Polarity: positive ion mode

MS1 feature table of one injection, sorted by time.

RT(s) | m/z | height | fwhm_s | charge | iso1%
8 | 143.959 | 3.2e1 | 6 | - | -
18 | 186.957 | 3.4e1 | 8 | - | -
21 | 143.959 | 4.0e1 | 29 | - | -
23 | 145.928 | 3.7e1 | 6 | - | -
25 | 143.956 | 3.8e1 | 5 | - | -
26 | 118.942 | 3.7e1 | 33 | - | -
27 | 145.928 | 4.5e1 | 3 | - | -
31 | 186.953 | 3.5e1 | 16 | - | -
31 | 186.957 | 3.9e1 | 21 | - | -
33 | 145.928 | 3.5e1 | 6 | - | -
36 | 130.966 | 5.3e1 | 9 | - | -
38 | 158.002 | 6.7e1 | 11 | - | -
40 | 112.111 | 8.0e1 | 5 | - | -
40 | 145.931 | 3.8e1 | 5 | - | -
42 | 129.137 | 8.0e1 | 5 | - | -
43 | 526.893 | 1.2e2 | 4 | - | -
43 | 525.897 | 1.1e2 | 2 | - | -
43 | 123.039 | 7.8e1 | 4 | - | -
43 | 105.003 | 6.1e1 | 4 | - | -
43 | 496.898 | 5.1e1 | 3 | - | -
43 | 529.875 | 4.9e1 | 3 | - | -
43 | 298.935 | 4.4e1 | 3 | - | -
43 | 152.036 | 4.2e1 | 4 | - | -
43 | 330.908 | 3.6e1 | 3 | - | -
43 | 149.953 | 3.5e1 | 4 | - | -
43 | 657.855 | 1.5e2 | 4 | - | -
43 | 414.877 | 1.2e2 | 3 | - | -
43 | 524.900 | 1.2e2 | 4 | - | -
43 | 671.829 | 1.1e2 | 3 | - | -
43 | 558.853 | 1.1e2 | 4 | 1 | 47
43 | 216.947 | 1.1e2 | 4 | - | -
43 | 399.903 | 9.7e1 | 3 | - | -
43 | 270.944 | 9.6e1 | 3 | - | -
43 | 110.264 | 9.1e1 | 3 | - | -
43 | 415.867 | 8.6e1 | 3 | - | -
43 | 444.873 | 8.5e1 | 3 | - | -
43 | 543.868 | 8.3e1 | 3 | - | -
43 | 100.024 | 8.2e1 | 5 | - | -
43 | 527.894 | 7.9e1 | 3 | - | -
43 | 673.822 | 7.5e1 | 3 | - | -
43 | 610.881 | 7.2e1 | 3 | - | -
43 | 110.311 | 6.9e1 | 3 | - | -
43 | 612.877 | 6.8e1 | 2 | - | -
43 | 458.854 | 6.4e1 | 4 | - | -
43 | 263.931 | 6.2e1 | 3 | - | -
43 | 628.858 | 6.1e1 | 3 | - | -
43 | 770.828 | 6.1e1 | 4 | - | -
43 | 572.826 | 6.1e1 | 3 | - | -
43 | 132.999 | 5.8e1 | 4 | - | -
43 | 771.826 | 5.6e1 | 4 | - | -
43 | 450.891 | 5.6e1 | 4 | - | -
43 | 898.795 | 5.4e1 | 3 | - | -
43 | 901.786 | 5.3e1 | 2 | - | -
43 | 899.786 | 5.2e1 | 2 | - | -
43 | 772.817 | 5.1e1 | 4 | - | -
43 | 613.877 | 4.4e1 | 3 | - | -
43 | 130.018 | 4.4e1 | 4 | - | -
43 | 769.833 | 4.1e1 | 3 | - | -
43 | 297.939 | 4.1e1 | 2 | - | -
43 | 574.829 | 3.5e1 | 2 | - | -
43 | 598.841 | 3.5e1 | 4 | - | -
43 | 151.952 | 3.3e1 | 3 | - | -
43 | 240.965 | 3.3e1 | 3 | - | -
44 | 183.963 | 1.5e2 | 3 | - | -
44 | 239.965 | 1.1e2 | 4 | - | -
44 | 411.913 | 1.1e2 | 3 | - | -
44 | 284.921 | 6.8e1 | 4 | - | -
44 | 265.926 | 5.5e1 | 3 | - | -
44 | 115.988 | 4.8e1 | 3 | - | -
44 | 514.879 | 4.7e1 | 3 | - | -
44 | 222.906 | 4.4e1 | 3 | - | -
44 | 785.815 | 4.1e1 | 3 | - | -
44 | 116.987 | 3.7e1 | 4 | - | -
44 | 153.034 | 3.7e1 | 4 | - | -
47 | 291.848 | 1.5e2 | 3 | - | -
47 | 294.842 | 1.4e2 | 3 | - | -
48 | 207.889 | 8.1e1 | 2 | - | -
50 | 341.812 | 1.2e2 | 2 | - | -
50 | 543.714 | 1.1e2 | 2 | - | -
50 | 275.846 | 1.1e2 | 3 | - | -
50 | 131.053 | 9.6e1 | 3 | - | -
50 | 446.760 | 7.5e1 | 4 | - | -
51 | 104.356 | 8.2e1 | 2 | - | -
52 | 105.111 | 1.2e2 | 3 | - | -
52 | 102.053 | 7.5e1 | 3 | - | -
52 | 348.773 | 3.9e1 | 3 | - | -
52 | 310.819 | 6.7e1 | 3 | - | -
52 | 219.023 | 4.4e1 | 4 | - | -
52 | 605.014 | 3.8e1 | 3 | - | -
53 | 642.967 | 4.2e1 | 5 | - | -
54 | 191.101 | 3.3e1 | 3 | - | -
55 | 517.002 | 1.4e2 | 3 | - | -
55 | 228.049 | 9.9e1 | 3 | - | -
55 | 117.072 | 1.1e2 | 2 | - | -
55 | 176.104 | 7.1e1 | 5 | - | -
55 | 562.075 | 6.3e1 | 4 | - | -
55 | 1140.176 | 5.7e1 | 3 | - | -
55 | 1139.177 | 4.9e1 | 3 | - | -
55 | 134.045 | 3.3e1 | 7 | - | -
56 | 713.084 | 1.5e2 | 2 | - | -
56 | 261.032 | 1.5e2 | 3 | - | -
56 | 127.038 | 1.2e2 | 2 | - | -
56 | 783.204 | 8.6e1 | 2 | - | -
56 | 279.042 | 8.6e1 | 3 | - | -
56 | 360.144 | 8.0e1 | 3 | - | -
56 | 145.048 | 7.8e1 | 3 | - | -
56 | 416.000 | 7.8e1 | 3 | - | -
56 | 174.038 | 7.4e1 | 3 | - | -
56 | 733.029 | 6.2e1 | 3 | - | -
56 | 1173.102 | 5.2e1 | 3 | - | -
56 | 365.096 | 5.0e1 | 4 | - | -
56 | 133.057 | 4.9e1 | 7 | - | -
56 | 163.059 | 4.5e1 | 3 | - | -
56 | 779.048 | 4.3e1 | 5 | - | -
56 | 801.074 | 3.9e1 | 2 | - | -
56 | 831.005 | 3.7e1 | 3 | - | -
56 | 482.096 | 1.3e2 | 2 | - | -
56 | 303.025 | 1.3e2 | 5 | - | -
56 | 846.962 | 1.3e2 | 2 | - | -
56 | 741.070 | 1.1e2 | 3 | - | -
56 | 141.016 | 9.6e1 | 3 | - | -
56 | 263.085 | 9.4e1 | 6 | - | -
56 | 245.094 | 6.4e1 | 3 | - | -
56 | 742.127 | 5.8e1 | 3 | - | -
56 | 377.042 | 5.4e1 | 3 | - | -
56 | 463.984 | 4.1e1 | 4 | - | -
56 | 129.019 | 4.0e1 | 5 | - | -
56 | 321.047 | 3.9e1 | 3 | - | -
56 | 744.105 | 3.9e1 | 3 | - | -
56 | 106.049 | 3.8e1 | 4 | - | -
57 | 337.068 | 8.5e1 | 3 | - | -
57 | 868.948 | 7.4e1 | 4 | - | -
57 | 563.053 | 6.4e1 | 4 | - | -
57 | 430.961 | 5.2e1 | 6 | - | -
57 | 967.150 | 4.2e1 | 3 | - | -
57 | 702.062 | 3.3e1 | 4 | - | -
57 | 499.942 | 9.2e1 | 4 | - | -
57 | 868.962 | 8.8e1 | 4 | - | -
57 | 495.010 | 4.4e1 | 9 | - | -
59 | 230.987 | 6.6e1 | 14 | - | -
59 | 277.023 | 4.2e1 | 6 | - | -
60 | 118.084 | 8.4e1 | 6 | - | -
62 | 774.086 | 4.5e1 | 4 | 1 | 32
62 | 433.971 | 3.2e1 | 8 | - | -
64 | 430.954 | 6.0e1 | 5 | - | -
64 | 431.966 | 8.9e1 | 9 | 1 | 34
67 | 193.925 | 3.4e1 | 7 | - | -
68 | 141.014 | 3.6e1 | 4 | - | -
68 | 175.119 | 6.8e1 | 6 | - | -
70 | 340.077 | 4.7e1 | 8 | - | -
72 | 162.021 | 3.6e1 | 9 | - | -
73 | 177.037 | 8.4e1 | 4 | - | -
73 | 141.016 | 8.3e1 | 4 | - | -
73 | 229.947 | 6.8e1 | 5 | - | -
74 | 131.030 | 3.9e1 | 3 | - | -
74 | 129.019 | 3.7e1 | 7 | - | -
77 | 263.015 | 3.2e1 | 3 | - | -
77 | 382.032 | 8.7e1 | 3 | - | -
78 | 344.081 | 1.3e2 | 3 | - | -
78 | 477.948 | 8.8e1 | 3 | - | -
78 | 461.982 | 5.5e1 | 3 | - | -
78 | 118.030 | 4.3e1 | 3 | - | -
78 | 541.113 | 3.3e1 | 3 | - | -
79 | 277.029 | 5.6e1 | 5 | - | -
79 | 146.090 | 4.9e1 | 3 | - | -
80 | 158.001 | 3.2e1 | 10 | - | -
81 | 143.958 | 3.2e1 | 35 | - | -
82 | 332.124 | 3.2e1 | 4 | - | -
83 | 158.961 | 7.1e1 | 7 | - | -
85 | 133.030 | 8.6e1 | 6 | - | -
87 | 346.038 | 5.6e1 | 7 | - | -
87 | 290.072 | 3.6e1 | 6 | - | -
87 | 150.056 | 1.0e2 | 6 | - | -
87 | 251.065 | 8.1e1 | 8 | - | -
88 | 277.030 | 4.4e1 | 5 | - | -
88 | 332.131 | 4.3e1 | 6 | - | -
88 | 615.168 | 1.0e2 | 7 | - | -
88 | 346.044 | 5.4e1 | 7 | - | -
88 | 669.089 | 3.3e1 | 7 | - | -
89 | 340.077 | 8.9e1 | 9 | - | -
89 | 311.086 | 5.0e1 | 6 | - | -
89 | 362.001 | 4.6e1 | 7 | - | -
89 | 668.080 | 4.3e1 | 6 | - | -
89 | 130.050 | 3.5e1 | 11 | - | -
89 | 233.056 | 1.5e2 | 7 | 1 | 15
89 | 162.020 | 1.2e2 | 8 | - | -
89 | 308.514 | 6.3e1 | 4 | - | -
89 | 308.591 | 3.7e1 | 4 | - | -
90 | 360.998 | 5.2e1 | 6 | - | -
90 | 128.948 | 5.0e1 | 7 | - | -
90 | 158.000 | 4.4e1 | 7 | - | -
92 | 482.101 | 1.1e2 | 8 | - | -
93 | 664.113 | 6.8e1 | 8 | - | -
93 | 524.051 | 4.3e1 | 4 | - | -
93 | 123.052 | 3.3e1 | 6 | - | -
94 | 141.957 | 1.5e2 | 82 | - | -
94 | 117.935 | 3.4e1 | 23 | - | -
94 | 524.059 | 3.4e1 | 4 | - | -
96 | 332.134 | 3.4e1 | 5 | - | -
102 | 211.962 | 6.4e1 | 5 | - | -
102 | 228.964 | 6.1e1 | 6 | - | -
103 | 256.960 | 3.8e1 | 7 | - | -
107 | 308.085 | 5.3e1 | 8 | - | -
109 | 130.048 | 8.5e1 | 14 | - | -
109 | 277.065 | 3.8e1 | 4 | - | -
110 | 173.138 | 9.3e1 | 6 | - | -
110 | 184.978 | 3.3e1 | 4 | - | -
112 | 482.098 | 3.4e1 | 4 | - | -
113 | 165.054 | 9.6e1 | 4 | - | -
113 | 308.077 | 6.8e1 | 3 | - | -
114 | 613.153 | 6.9e1 | 3 | - | -
114 | 538.117 | 3.3e1 | 3 | - | -
114 | 136.074 | 4.8e1 | 4 | - | -
115 | 158.962 | 1.1e2 | 6 | 1 | 16
115 | 328.122 | 3.6e1 | 3 | - | -
117 | 241.151 | 5.2e1 | 13 | - | -
120 | 138.091 | 6.6e1 | 3 | - | -
121 | 187.052 | 6.9e1 | 2 | - | -
121 | 130.006 | 3.8e1 | 17 | - | -
121 | 473.203 | 7.3e1 | 3 | 1 | 36
122 | 116.069 | 1.1e2 | 3 | 1 | 7
122 | 148.049 | 8.0e1 | 4 | - | -
123 | 164.072 | 1.4e2 | 3 | 1 | 15
123 | 180.068 | 3.9e1 | 5 | - | -
123 | 152.055 | 4.3e1 | 2 | - | -
124 | 392.099 | 3.5e1 | 3 | - | -
132 | 286.086 | 3.9e1 | 3 | - | -
133 | 130.005 | 3.5e1 | 5 | - | -
144 | 209.041 | 1.3e2 | 3 | - | -
145 | 180.062 | 8.1e1 | 3 | - | -
145 | 227.075 | 5.6e1 | 3 | - | -
147 | 125.022 | 3.7e1 | 2 | - | -
148 | 138.053 | 6.8e1 | 2 | - | -
148 | 329.056 | 4.9e1 | 3 | - | -
150 | 158.001 | 9.4e1 | 51 | - | -
150 | 102.012 | 3.8e1 | 9 | - | -
152 | 127.037 | 8.3e1 | 4 | - | -
152 | 341.996 | 3.8e1 | 4 | - | -
152 | 334.147 | 3.3e1 | 4 | - | -
153 | 310.074 | 1.4e2 | 3 | - | -
153 | 380.995 | 7.8e1 | 2 | 1 | 26
153 | 431.993 | 6.9e1 | 5 | - | -
153 | 328.088 | 5.7e1 | 3 | - | -
153 | 118.030 | 4.7e1 | 3 | - | -
153 | 166.032 | 3.6e1 | 3 | - | -
153 | 241.052 | 8.0e1 | 3 | - | -
153 | 148.023 | 4.1e1 | 4 | - | -
153 | 463.958 | 4.0e1 | 3 | - | -
154 | 167.089 | 1.1e2 | 3 | - | -
154 | 485.208 | 7.8e1 | 3 | - | -
157 | 102.014 | 3.5e1 | 8 | - | -
158 | 158.079 | 1.3e2 | 5 | 1 | 11
159 | 358.086 | 7.5e1 | 5 | - | -
159 | 365.187 | 4.3e1 | 7 | - | -
160 | 162.053 | 6.2e1 | 3 | - | -
161 | 111.020 | 4.0e1 | 11 | - | -
162 | 279.097 | 4.8e1 | 3 | - | -
165 | 125.022 | 9.6e1 | 3 | - | -
165 | 282.974 | 3.7e1 | 4 | - | -
165 | 111.979 | 3.5e1 | 9 | - | -
169 | 439.213 | 4.9e1 | 4 | - | -
170 | 238.091 | 1.1e2 | 3 | - | -
170 | 400.137 | 1.1e2 | 2 | - | -
170 | 188.107 | 8.3e1 | 3 | - | -
170 | 225.073 | 5.1e1 | 2 | - | -
174 | 128.950 | 7.7e1 | 98 | - | -
176 | 186.956 | 5.6e1 | 8 | - | -
177 | 570.093 | 4.8e1 | 3 | - | -
179 | 284.993 | 5.7e1 | 3 | - | -
179 | 102.012 | 4.2e1 | 26 | - | -
183 | 130.063 | 4.4e1 | 3 | - | -
184 | 298.093 | 4.6e1 | 2 | - | -
186 | 111.017 | 4.2e1 | 12 | - | -
187 | 113.963 | 1.4e2 | 97 | - | -
187 | 130.966 | 8.4e1 | 86 | - | -
189 | 117.091 | 3.7e1 | 3 | - | -
189 | 332.021 | 3.5e1 | 3 | - | -
189 | 342.172 | 3.4e1 | 4 | - | -
192 | 155.032 | 4.7e1 | 2 | - | -
193 | 193.047 | 4.2e1 | 3 | - | -
193 | 191.031 | 7.0e1 | 3 | - | -
197 | 307.162 | 5.3e1 | 3 | - | -
197 | 732.270 | 5.0e1 | 3 | - | -
199 | 111.018 | 5.0e1 | 12 | - | -
199 | 283.170 | 3.5e1 | 2 | - | -
200 | 550.031 | 9.6e1 | 3 | - | -
200 | 234.098 | 7.7e1 | 3 | - | -
200 | 438.113 | 7.4e1 | 4 | - | -
200 | 518.074 | 6.9e1 | 3 | - | -
201 | 1011.181 | 8.8e1 | 3 | - | -
201 | 204.121 | 7.3e1 | 3 | - | -
201 | 138.126 | 6.6e1 | 3 | - | -
201 | 452.108 | 5.4e1 | 3 | - | -
201 | 817.169 | 1.3e2 | 3 | - | -
201 | 942.171 | 1.0e2 | 2 | - | -
201 | 185.121 | 8.9e1 | 5 | - | -
201 | 449.062 | 5.1e1 | 3 | - | -
201 | 136.112 | 3.2e1 | 3 | - | -
202 | 498.165 | 1.5e2 | 2 | - | -
202 | 203.128 | 1.4e2 | 3 | - | -
202 | 393.061 | 6.0e1 | 4 | - | -
202 | 336.111 | 4.4e1 | 2 | - | -
202 | 351.096 | 3.4e1 | 3 | - | -
202 | 393.067 | 7.7e1 | 5 | - | -
202 | 239.047 | 5.5e1 | 3 | - | -
202 | 423.026 | 5.3e1 | 4 | - | -
202 | 401.093 | 4.6e1 | 4 | - | -
202 | 367.094 | 4.5e1 | 3 | - | -
203 | 189.049 | 4.0e1 | 5 | - | -
203 | 193.048 | 6.1e1 | 5 | - | -
204 | 130.005 | 3.9e1 | 5 | - | -
205 | 404.148 | 4.6e1 | 3 | - | -
206 | 225.072 | 8.2e1 | 2 | - | -
206 | 440.031 | 7.5e1 | 2 | - | -
206 | 341.129 | 5.2e1 | 3 | - | -
208 | 903.273 | 5.7e1 | 3 | - | -
211 | 141.958 | 8.0e1 | 61 | - | -
211 | 141.956 | 8.0e1 | 10 | - | -
211 | 457.106 | 3.4e1 | 5 | - | -
212 | 369.115 | 5.0e1 | 4 | - | -
215 | 186.958 | 6.5e1 | 6 | - | -
215 | 102.012 | 4.7e1 | 27 | - | -
217 | 130.965 | 7.9e1 | 28 | - | -
218 | 278.168 | 3.3e1 | 3 | - | -
219 | 158.001 | 1.1e2 | 28 | - | -
222 | 369.112 | 8.3e1 | 4 | - | -
223 | 111.018 | 4.8e1 | 21 | - | -
224 | 794.130 | 3.5e1 | 2 | - | -
225 | 440.143 | 8.9e1 | 3 | - | -
225 | 364.117 | 9.3e1 | 3 | - | -
225 | 422.133 | 5.6e1 | 4 | - | -
226 | 364.122 | 8.9e1 | 4 | - | -
227 | 111.016 | 4.4e1 | 4 | - | -
227 | 186.954 | 6.3e1 | 27 | - | -
228 | 154.987 | 3.4e1 | 8 | - | -
229 | 398.181 | 9.7e1 | 3 | - | -
230 | 773.226 | 9.0e1 | 2 | - | -
230 | 325.105 | 8.4e1 | 3 | - | -
230 | 599.148 | 6.8e1 | 3 | - | -
230 | 531.165 | 5.6e1 | 3 | - | -
230 | 415.084 | 5.4e1 | 3 | - | -
230 | 488.054 | 4.2e1 | 3 | - | -
230 | 573.128 | 4.1e1 | 3 | - | -
230 | 414.575 | 3.9e1 | 2 | - | -
230 | 448.045 | 3.6e1 | 3 | - | -
230 | 409.104 | 1.4e2 | 4 | - | -
230 | 673.119 | 1.3e2 | 3 | - | -
230 | 207.414 | 1.1e2 | 2 | - | -
230 | 549.176 | 1.1e2 | 2 | - | -
230 | 418.161 | 9.1e1 | 4 | - | -
230 | 602.087 | 8.9e1 | 2 | - | -
230 | 797.210 | 7.9e1 | 3 | - | -
230 | 373.113 | 5.9e1 | 3 | - | -
230 | 174.967 | 5.6e1 | 4 | - | -
230 | 637.150 | 4.6e1 | 3 | - | -
230 | 145.047 | 4.2e1 | 3 | - | -
231 | 175.038 | 1.1e2 | 4 | - | -
232 | 385.107 | 4.2e1 | 5 | - | -
233 | 452.025 | 7.0e1 | 4 | 1 | 42
233 | 308.107 | 6.8e1 | 3 | - | -
233 | 383.117 | 6.2e1 | 2 | - | -
233 | 382.096 | 5.5e1 | 2 | - | -
233 | 381.104 | 3.6e1 | 4 | - | -
233 | 269.056 | 3.2e1 | 3 | - | -
233 | 319.139 | 4.4e1 | 3 | - | -
233 | 431.102 | 3.8e1 | 2 | - | -
234 | 532.994 | 1.2e2 | 4 | 1 | 34
234 | 355.173 | 7.4e1 | 2 | - | -
235 | 452.109 | 7.0e1 | 2 | - | -
237 | 343.120 | 5.4e1 | 3 | - | -
237 | 355.110 | 7.4e1 | 4 | - | -
238 | 741.220 | 9.2e1 | 4 | - | -
238 | 386.117 | 7.9e1 | 5 | - | -
238 | 425.079 | 1.4e2 | 4 | - | -
238 | 411.080 | 1.3e2 | 4 | - | -
238 | 409.108 | 1.2e2 | 3 | - | -
238 | 208.067 | 1.1e2 | 4 | - | -
238 | 224.067 | 8.9e1 | 3 | - | -
238 | 790.266 | 7.3e1 | 2 | - | -
238 | 810.131 | 5.9e1 | 4 | - | -
239 | 386.110 | 8.0e1 | 4 | - | -
239 | 810.111 | 6.1e1 | 4 | - | -
239 | 611.155 | 6.1e1 | 4 | - | -
239 | 175.035 | 3.5e1 | 5 | - | -
239 | 433.110 | 6.3e1 | 2 | - | -
239 | 338.004 | 4.1e1 | 3 | 1 | 37
240 | 538.187 | 1.3e2 | 3 | - | -
240 | 387.194 | 8.5e1 | 2 | - | -
240 | 189.126 | 5.7e1 | 3 | - | -
240 | 149.096 | 3.6e1 | 2 | - | -
242 | 355.115 | 7.0e1 | 3 | - | -
242 | 343.112 | 3.8e1 | 4 | - | -
244 | 379.095 | 5.1e1 | 3 | - | -
244 | 787.221 | 3.7e1 | 4 | - | -
245 | 186.955 | 7.7e1 | 24 | - | -
247 | 182.972 | 3.4e1 | 9 | - | -
248 | 154.986 | 3.6e1 | 11 | - | -
250 | 1343.346 | 1.4e2 | 3 | 1 | 80
250 | 354.113 | 3.5e1 | 3 | - | -
252 | 193.046 | 1.4e2 | 4 | 1 | 17
